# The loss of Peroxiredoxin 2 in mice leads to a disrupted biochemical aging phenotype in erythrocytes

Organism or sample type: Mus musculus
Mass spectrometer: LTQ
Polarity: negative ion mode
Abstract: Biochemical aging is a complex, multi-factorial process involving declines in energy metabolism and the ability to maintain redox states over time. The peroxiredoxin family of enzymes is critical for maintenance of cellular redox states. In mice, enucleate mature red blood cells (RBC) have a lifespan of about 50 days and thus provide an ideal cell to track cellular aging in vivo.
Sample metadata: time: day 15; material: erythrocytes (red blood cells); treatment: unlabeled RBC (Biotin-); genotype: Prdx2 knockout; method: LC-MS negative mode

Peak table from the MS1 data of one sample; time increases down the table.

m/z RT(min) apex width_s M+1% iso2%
127.1 5.73 1.3e4 3 - -
838.4 5.73 1.2e4 8 85 -
507.1 5.73 1.0e4 7 - -
276.5 5.73 9.3e3 4 - -
391.3 5.73 7.4e3 3 - -
563.7 5.73 5.4e3 4 - -
449.5 5.73 4.7e3 5 - -
377.3 5.73 3.9e3 9 - -
817.4 5.73 3.8e3 7 - -
625.5 5.73 2.9e3 4 - -
610.1 5.73 2.9e3 3 - -
314.3 5.74 8.9e3 6 - -
877.4 5.74 8.3e3 2 - -
780.7 5.74 7.9e3 3 - -
709.8 5.74 7.0e3 2 - -
653.9 5.74 6.7e3 2 - -
690.7 5.74 6.6e3 6 - -
388.2 5.74 6.5e3 4 - -
237.2 5.74 6.2e3 8 - -
829.6 5.74 4.8e3 5 - -
212.2 5.75 1.4e4 28 - -
177.2 5.75 1.2e4 6 - -
716.7 5.75 9.8e3 3 - -
639.4 5.75 7.0e3 4 61 -
685.4 5.75 6.8e3 2 - -
531.5 5.75 6.7e3 3 - -
432.6 5.75 5.7e3 5 - -
431.4 5.75 5.7e3 8 - -
499.3 5.75 4.0e3 3 - -
579.3 5.75 3.1e3 2 - -
886.4 5.76 1.5e4 10 83 -
399.2 5.76 1.3e4 6 - -
400.3 5.76 9.8e3 3 - -
436.2 5.76 9.0e3 2 - -
692.2 5.76 8.8e3 5 60 -
707.4 5.76 8.2e3 3 - -
415.2 5.76 7.2e3 15 - -
733.6 5.76 7.0e3 3 - -
305.3 5.76 6.5e3 3 - -
160.1 5.76 5.8e3 11 - -
